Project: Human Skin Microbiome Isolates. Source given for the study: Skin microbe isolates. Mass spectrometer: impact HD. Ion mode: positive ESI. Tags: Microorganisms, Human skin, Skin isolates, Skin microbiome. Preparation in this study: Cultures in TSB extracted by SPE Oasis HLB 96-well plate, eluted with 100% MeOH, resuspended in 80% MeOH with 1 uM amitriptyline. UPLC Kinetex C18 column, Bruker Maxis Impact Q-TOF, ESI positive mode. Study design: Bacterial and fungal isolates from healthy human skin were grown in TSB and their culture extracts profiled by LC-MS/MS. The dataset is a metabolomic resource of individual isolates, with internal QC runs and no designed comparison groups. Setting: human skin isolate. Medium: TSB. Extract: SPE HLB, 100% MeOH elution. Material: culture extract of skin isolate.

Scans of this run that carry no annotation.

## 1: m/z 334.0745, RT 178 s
85.9722 331
113.9715 770
115.9866 172
118.0353 286
120.0520 173
130.0373 310
143.0014 573
145.0501 413
146.0343 202
156.0440 189
159.9975 509
161.0117 118
162.0134 395
169.0515 138
170.9996 587
189.0112 999
203.0446 391
306.0782 168

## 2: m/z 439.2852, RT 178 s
70.0293 281
84.0474 79
86.0627 168
98.0281 87
110.0410 66
120.0523 142
126.0275 124
129.0750 137
136.0492 111
183.1267 566
211.1248 352
226.1367 70
229.1368 999
230.1389 162
272.1213 109
315.1657 73
326.1962 672
327.1982 143

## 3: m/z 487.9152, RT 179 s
70.0295 364
84.0106 190
84.0470 323
86.0268 214
86.0623 236
116.0419 999
120.0512 387
129.0752 763
136.0489 330
169.1114 439
171.0540 303
195.0585 190
197.1079 196
217.1149 194
226.1366 464
227.0850 414
263.1239 194
389.2094 199

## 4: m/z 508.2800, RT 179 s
70.0290 280
120.0522 331
136.0491 900
147.0875 228
155.0570 496
183.1275 408
217.1148 834
226.1369 182
233.1108 391
244.1489 999
245.1118 319
245.1520 170
252.1186 296
261.1076 375
337.2129 904
338.2165 193
365.2089 533
390.1727 260

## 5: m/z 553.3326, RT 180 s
70.0290 80
86.0626 85
110.0415 46
120.0516 70
126.0272 42
127.0598 49
129.0745 52
141.0760 58
143.0560 59
155.0568 69
155.0938 68
171.0533 81
200.1194 263
228.1165 84
229.1367 921
230.1404 121
326.1957 999
327.1996 204

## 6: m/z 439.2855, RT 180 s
70.0292 193
86.0633 122
98.0282 42
116.0413 170
120.0527 28
126.0271 40
129.0759 30
136.0486 25
183.1276 999
184.1305 142
211.1247 775
212.1282 91
229.1365 452
230.1402 58
324.2155 91
326.1948 143
327.1972 26
439.2858 33

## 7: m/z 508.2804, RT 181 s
70.0290 363
120.0521 290
129.0750 168
136.0493 999
147.0878 206
155.0572 497
183.1276 421
217.1149 730
226.1372 157
229.1372 806
233.1109 324
244.1491 992
245.1119 269
252.1187 311
261.1085 272
337.2130 731
338.2161 158
365.2093 485

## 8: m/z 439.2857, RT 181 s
70.0292 188
86.0634 143
98.0286 45
116.0417 214
126.0271 43
183.0917 26
183.1275 999
184.1312 119
211.1247 821
212.1280 110
229.1368 381
230.1397 59
324.2158 92
326.1958 119
327.1976 23
439.2843 37

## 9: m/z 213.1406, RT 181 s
70.0300 215
72.0093 190
72.0450 446
84.0475 166
86.0635 223
98.0283 253
100.0454 82
113.0047 154
114.0617 315
138.1015 229
139.1025 73
140.1172 999
154.0487 341
168.1153 218
183.1259 135
185.1412 129
187.0997 72
211.1245 235

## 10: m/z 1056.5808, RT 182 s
226.1008 77
316.1747 28
323.1601 25
395.2217 23
406.2013 34
408.2530 23
413.2325 999
414.2356 225
415.2372 35
434.1975 148
435.2006 34
436.2498 55
531.2533 65
616.3445 60
623.3763 70
624.3779 23
644.3406 104
645.3439 41

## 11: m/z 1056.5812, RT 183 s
226.1005 93
316.1753 36
323.1610 27
395.2220 25
406.2017 40
408.2531 27
413.2328 999
414.2358 221
415.2381 35
434.1976 156
435.2001 36
436.2498 59
531.2542 66
616.3442 53
623.3763 64
624.3792 21
644.3402 101
645.3439 36

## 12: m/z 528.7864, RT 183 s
70.0290 263
115.0572 413
181.0752 714
183.1271 215
198.1034 288
199.0875 175
209.0731 792
219.1149 190
226.1006 947
296.1478 222
316.1753 348
323.1594 284
395.2211 500
406.2003 190
413.2326 999
414.2361 276
434.1976 407
436.2497 343

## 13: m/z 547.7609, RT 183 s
70.0289 70
181.0747 111
209.0732 71
447.6994 331
448.2017 166
453.2072 63
467.2227 238
467.7232 144
475.2217 111
476.2126 155
476.7132 112
489.2221 83
498.2245 764
498.7267 469
499.2275 144
525.7468 139
526.2491 88
547.7603 999

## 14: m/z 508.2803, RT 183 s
70.0291 265
120.0517 236
129.0749 206
136.0488 691
155.0569 259
171.0542 139
183.1279 372
217.1148 437
226.1381 145
229.1373 999
230.1395 164
233.1113 183
244.1488 526
245.1126 209
252.1188 175
261.1078 174
337.2124 355
365.2097 264

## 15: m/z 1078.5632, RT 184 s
155.0550 13
171.0536 15
189.0661 22
226.1004 22
316.1745 12
413.2328 204
414.1909 12
414.2341 59
434.1972 34
547.7585 17
548.2631 11
623.3767 18
644.3385 20
852.4836 26
979.4937 15
1050.5005 24
1051.5071 17
1078.5621 999

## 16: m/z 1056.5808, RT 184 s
226.1010 103
316.1749 36
323.1610 33
395.2219 24
406.2009 43
408.2525 22
413.2328 999
414.2360 236
415.2380 32
434.1974 163
435.2005 38
436.2495 63
531.2527 69
616.3455 55
623.3755 53
624.3805 22
644.3410 95
645.3440 38

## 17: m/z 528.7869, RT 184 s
70.0293 236
115.0572 402
181.0755 668
183.1280 170
198.1034 263
199.0878 163
209.0724 657
211.1251 169
226.1003 987
296.1475 185
316.1756 344
323.1617 267
395.2206 451
406.2001 185
413.2327 999
414.2356 244
434.1964 336
436.2490 339

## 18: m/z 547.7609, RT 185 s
70.0293 88
155.0562 117
181.0757 103
413.2325 86
447.7008 362
448.2002 168
467.2214 305
467.7255 186
474.2025 107
475.2199 141
476.2112 170
476.7124 97
498.2246 760
498.7263 459
499.2270 161
525.7485 123
526.2484 93
547.7596 999

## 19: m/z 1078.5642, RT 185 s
70.0295 19
86.0627 17
115.0573 19
155.0571 27
171.0535 37
189.0653 29
226.1003 32
244.1133 22
268.1176 19
413.2330 181
414.1918 24
414.2351 50
427.2447 20
434.1997 26
547.7605 27
644.3409 18
852.4900 18
1078.5621 999

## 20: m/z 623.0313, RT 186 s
269.9219 52
289.9305 73
290.9142 46
291.9258 51
331.9427 114
351.9509 95
353.9446 48
393.9635 239
413.9696 153
415.9666 141
455.9824 209
457.9790 64
475.9883 242
477.9850 390
540.0035 999
541.0068 99
558.0154 336
623.0312 947

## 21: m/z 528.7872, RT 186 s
70.0293 368
115.0571 362
155.0574 160
181.0757 587
183.1271 237
198.1032 237
199.0864 193
209.0724 759
219.1156 170
226.1005 999
296.1475 188
316.1746 387
323.1599 297
395.2199 405
413.2317 919
414.2339 196
434.1963 320
436.2482 360

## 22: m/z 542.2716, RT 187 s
70.0292 266
86.0637 216
120.0524 257
129.0742 324
136.0481 310
155.0560 166
169.1101 497
171.0533 196
181.0751 178
183.1271 192
197.1086 224
209.0730 166
215.1211 202
217.1153 159
226.1372 286
263.1238 999
264.1258 267
498.2273 173

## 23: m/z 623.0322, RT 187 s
125.9633 48
269.9224 52
289.9308 74
291.9261 48
331.9430 141
351.9494 110
353.9455 56
393.9631 256
413.9705 152
415.9662 149
455.9825 213
457.9781 71
475.9897 233
477.9851 401
540.0039 999
541.0054 93
558.0151 323
623.0318 928

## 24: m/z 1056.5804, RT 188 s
226.1008 90
316.1751 29
323.1605 21
395.2218 26
406.2015 33
408.2534 24
413.2327 999
414.2357 232
415.2354 34
434.1976 139
435.2025 30
436.2500 54
531.2522 72
616.3447 50
623.3768 61
624.3809 21
644.3392 113
645.3409 37

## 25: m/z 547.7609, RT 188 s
70.0291 163
120.0527 125
129.0750 110
155.0571 108
181.0745 107
209.0719 110
447.6986 437
448.2002 194
467.2232 295
467.7217 136
475.2189 115
476.2128 239
476.7140 111
498.2256 821
498.7273 534
499.2273 196
525.7480 150
547.7617 999

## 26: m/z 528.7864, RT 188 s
70.0293 343
115.0571 478
155.0568 323
181.0758 601
183.1281 215
198.1031 305
199.0877 240
209.0728 731
219.1160 248
226.1008 953
263.1238 370
316.1750 316
323.1608 321
395.2224 352
413.2333 999
414.2359 216
434.1962 408
436.2510 315

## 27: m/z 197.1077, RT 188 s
70.0292 281
72.0456 115
98.0284 551
98.9440 120
111.9977 146
116.9559 85
124.0835 496
124.9899 98
130.9744 80
132.9305 143
141.1160 147
150.9415 105
153.0411 222
154.0491 999
155.0536 87
165.0106 76
169.1096 274
197.1060 212

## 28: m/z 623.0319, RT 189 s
217.1137 50
269.9225 51
289.9302 90
290.9149 57
331.9421 138
351.9505 96
393.9623 232
395.9568 57
413.9698 166
415.9649 138
455.9815 207
457.9775 67
475.9889 249
477.9845 403
540.0032 999
541.0057 93
558.0143 324
623.0312 823

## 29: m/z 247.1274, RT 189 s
72.0448 71
85.0063 43
91.0216 63
103.0234 167
105.0399 84
113.0041 220
117.0414 59
119.0444 41
120.0520 999
121.0557 50
129.0437 47
152.0043 39
154.0481 56
156.0638 43
157.0763 49
174.1050 619
202.1026 34
219.1320 36

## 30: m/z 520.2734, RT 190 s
86.0269 295
120.0519 758
129.0748 109
143.0558 279
157.0728 410
171.0534 999
177.0793 294
185.0701 388
205.0767 132
242.0974 268
279.1568 379
290.1357 190
318.1322 271
361.1776 273
362.1829 91
449.2344 458
450.2353 95
520.2720 154

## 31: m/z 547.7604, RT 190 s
70.0295 171
86.0633 190
120.0516 152
159.0680 214
181.0739 182
201.0863 151
286.1098 159
447.6986 305
448.1978 274
467.2244 240
467.7276 160
476.2162 183
476.7123 161
498.2241 886
498.7255 578
499.2248 244
525.7419 168
547.7604 999

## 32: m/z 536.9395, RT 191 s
70.0293 276
84.0472 192
120.0521 148
129.0748 313
136.0489 130
166.0629 130
169.1104 267
181.0751 92
197.1078 117
209.0720 74
217.1152 141
226.1368 244
240.1173 129
245.1116 131
263.1239 999
264.1271 182
326.1603 119
389.1777 155

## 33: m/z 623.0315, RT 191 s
269.9215 43
287.9348 44
289.9300 75
290.9138 47
329.9487 45
331.9431 118
351.9501 81
393.9628 232
413.9698 141
415.9657 128
455.9825 172
457.9773 69
475.9894 208
477.9850 367
540.0034 999
541.0062 99
558.0146 314
623.0314 896

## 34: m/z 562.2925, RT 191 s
70.0289 187
120.0525 210
129.0750 119
166.0627 114
169.1106 76
181.0761 64
206.0972 140
209.0729 65
217.1146 80
226.1366 202
229.1370 121
245.1102 73
263.1236 999
264.1273 170
326.1603 134
373.2137 89
389.2092 68
536.2845 157

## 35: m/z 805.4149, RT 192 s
70.0287 105
86.0639 81
120.0534 120
127.0583 92
129.0751 107
155.0560 96
166.0642 101
171.0535 138
226.1367 88
240.1169 101
263.1237 999
264.1277 175
326.1606 91
389.1786 140
392.1720 78
588.2948 93
635.3015 102
805.4116 424

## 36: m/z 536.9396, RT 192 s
70.0293 331
84.0472 238
120.0522 185
129.0746 331
136.0490 180
169.1104 343
183.1279 159
197.1074 157
211.1242 316
215.1195 237
217.1157 141
226.1367 267
229.1371 254
240.1171 128
263.1237 999
264.1262 203
326.1595 122
389.1793 160

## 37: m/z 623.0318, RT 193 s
287.9347 49
289.9303 72
290.9141 43
329.9472 41
331.9427 118
351.9496 88
393.9626 222
413.9705 141
415.9658 132
455.9817 207
457.9787 61
475.9894 229
477.9848 370
478.9816 43
540.0034 999
541.0069 101
558.0148 326
623.0317 904

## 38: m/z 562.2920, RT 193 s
70.0283 193
86.0632 88
120.0514 329
129.0747 204
136.0490 139
155.0564 103
166.0626 143
169.1118 120
171.0542 85
181.0754 82
209.0713 119
217.1138 115
226.1371 161
245.1136 126
263.1238 999
264.1267 181
326.1627 127
536.2846 132

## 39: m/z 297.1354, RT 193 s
130.0389 374
183.0595 324
191.0641 220
195.0598 171
199.0551 255
205.0816 166
209.0755 205
211.0561 834
219.0612 364
220.0661 175
223.0564 350
223.0917 193
225.0721 173
233.0789 303
237.0730 999
238.0774 306
261.1103 211
279.1234 247

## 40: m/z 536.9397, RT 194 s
70.0293 286
84.0469 200
120.0521 203
129.0746 331
136.0497 228
169.1103 271
183.1276 141
197.1083 164
211.1254 197
215.1199 200
217.1144 146
226.1376 247
229.1368 179
240.1171 115
263.1231 999
264.1277 170
326.1599 115
389.1776 109

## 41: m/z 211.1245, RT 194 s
70.0296 596
72.0096 61
86.0624 204
98.0284 616
105.0015 94
111.9954 70
114.0623 362
122.9934 72
130.9721 82
134.9974 90
137.0464 65
138.1014 703
153.0414 104
154.0493 999
155.0524 74
155.1295 107
183.1263 346
211.1251 616

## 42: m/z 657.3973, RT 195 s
70.0291 48
120.0521 42
129.0744 34
136.0490 31
155.0578 29
169.1103 31
171.0534 35
171.1264 87
195.0922 43
197.1072 59
199.1234 157
263.1236 530
264.1270 94
360.1818 999
361.1853 261
362.1874 27
395.2570 29
459.2541 35

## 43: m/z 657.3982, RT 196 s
70.0284 75
86.0630 60
110.0416 46
120.0525 76
129.0750 61
143.0549 44
155.0567 54
169.1105 65
171.0526 79
171.1254 86
173.1064 45
195.0937 48
197.1075 58
199.1233 165
263.1238 559
264.1266 92
360.1818 999
361.1855 265

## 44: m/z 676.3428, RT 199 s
70.0292 113
104.0226 83
120.0518 133
129.0749 75
166.0628 115
181.0749 71
201.0864 92
209.0740 77
217.1153 107
226.1372 160
229.0827 64
245.1120 76
263.1240 999
264.1269 196
326.1595 77
376.1595 192
389.2121 55
676.3438 66

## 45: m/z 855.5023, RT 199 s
169.1097 37
197.1086 67
199.0880 35
263.1243 182
296.1841 77
298.1637 180
360.1824 999
361.1855 231
369.2397 59
395.2587 36
397.2372 360
398.2408 76
459.2539 50
468.3136 70
478.2974 58
496.3095 354
497.3125 94
855.5018 140

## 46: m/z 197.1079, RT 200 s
70.0291 532
72.0461 127
72.9019 73
98.0284 569
98.9432 104
111.9970 108
124.0843 566
124.9885 60
125.0880 85
130.9754 76
132.9315 145
136.9920 103
141.1114 136
150.9428 94
153.0415 168
154.0493 999
169.1104 280
197.1072 303

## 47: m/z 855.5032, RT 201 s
169.1104 44
197.1078 88
199.0873 53
263.1245 227
296.1846 83
298.1635 207
360.1825 999
361.1862 208
369.2405 67
395.2579 50
397.2374 376
398.2393 84
459.2546 44
468.3133 60
478.2979 52
496.3092 315
497.3124 96
855.5008 129

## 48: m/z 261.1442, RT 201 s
86.0624 34
91.0215 48
98.9433 37
103.0234 135
105.0397 115
113.0059 75
114.0129 43
114.0627 60
120.0522 999
121.0550 88
130.0390 26
130.9733 43
132.0533 75
148.9864 47
170.0813 29
188.1217 191
216.1196 66
233.1483 27

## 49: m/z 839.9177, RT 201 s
120.0529 110
166.0634 140
209.0732 124
226.1009 243
244.1133 222
263.1234 999
264.1271 201
341.1718 641
342.1748 169
415.1943 140
434.1949 238
644.3390 100
659.3214 113
689.3365 97
817.9199 251
818.4241 352
818.9260 171
839.9175 385

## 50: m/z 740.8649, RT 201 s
70.0296 83
155.0577 57
166.0629 94
185.0711 87
209.0732 64
217.1149 201
226.1373 183
233.0782 118
245.1116 109
261.0743 83
263.1237 999
264.1269 171
326.1602 63
351.1907 70
610.8156 66
611.3227 72
714.3835 121
715.3846 63

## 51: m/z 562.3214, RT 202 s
70.0288 148
86.0267 240
86.0638 173
120.0519 702
143.0555 330
171.0537 999
177.0807 206
199.1237 179
205.0770 151
227.1217 238
279.1568 430
284.1470 183
290.1373 211
318.1329 564
403.2262 182
449.2343 780
450.2369 246
562.3222 298

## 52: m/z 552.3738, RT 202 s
70.0294 106
86.0631 65
126.0268 26
183.1275 398
184.1308 54
211.1248 490
212.1276 75
229.1368 999
230.1401 154
306.2054 37
324.2168 96
325.2193 22
342.2281 53
421.2732 21
439.2849 33
552.3715 82

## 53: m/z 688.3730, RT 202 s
70.0294 101
116.0411 258
155.0568 106
169.1105 999
170.1148 102
197.1077 209
263.1239 95
338.1239 556
339.1273 92
409.2004 539
410.2044 138
437.1971 831
438.1992 154
550.2833 162
568.3301 94
568.8322 122
573.3112 127
607.3094 85

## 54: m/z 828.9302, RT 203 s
115.0577 65
226.1006 205
244.1131 287
323.1595 73
341.1715 999
342.1749 225
395.2251 80
406.2031 82
434.1984 196
436.2493 73
488.2478 61
526.2662 128
531.2538 79
616.3445 66
644.3397 112
645.3430 106
673.3385 213
674.3408 91

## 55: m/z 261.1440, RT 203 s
91.0223 65
93.0370 50
98.9443 181
103.0232 203
105.0396 102
110.0395 82
113.0051 140
114.0125 52
116.9569 102
120.0524 999
121.0557 66
130.9733 196
132.0552 70
148.9869 250
166.9993 83
170.0802 54
188.1213 270
216.1183 61

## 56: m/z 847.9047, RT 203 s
70.0292 59
115.0565 66
189.0671 80
209.0723 68
226.0999 74
244.1134 62
263.1248 71
341.1724 232
342.1749 55
434.1980 60
663.8120 94
664.3181 106
664.8238 56
677.8145 58
678.3237 58
783.8787 58
839.8932 65
847.9041 999

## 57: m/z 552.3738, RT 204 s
70.0289 125
86.0631 67
126.0269 25
183.1276 421
184.1307 51
211.1249 461
212.1279 66
229.1370 999
230.1403 150
306.2050 41
324.2165 91
325.2194 23
342.2281 38
439.2862 33
552.3732 76

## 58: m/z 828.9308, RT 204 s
115.0576 48
226.1019 166
244.1128 275
245.1141 51
323.1607 78
341.1715 999
342.1732 188
406.2006 61
434.1985 214
435.1995 50
526.2676 100
527.2683 53
531.2549 81
616.3451 51
644.3434 126
645.3412 94
673.3384 249
674.3419 111

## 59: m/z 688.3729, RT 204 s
70.0299 279
86.0636 179
116.0411 184
120.0521 205
127.0590 159
169.1104 999
171.0543 237
197.1060 241
199.0882 141
229.1365 149
263.1230 175
338.1223 641
339.1228 168
409.1995 597
410.2050 153
437.1970 802
438.2010 224
550.2866 157

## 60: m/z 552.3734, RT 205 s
70.0289 152
86.0628 82
115.0577 22
120.0515 31
126.0272 22
183.1271 506
184.1304 49
211.1249 521
212.1283 78
229.1371 999
230.1402 144
231.1420 23
306.2050 49
324.2168 92
342.2289 46
439.2849 20
552.3723 65
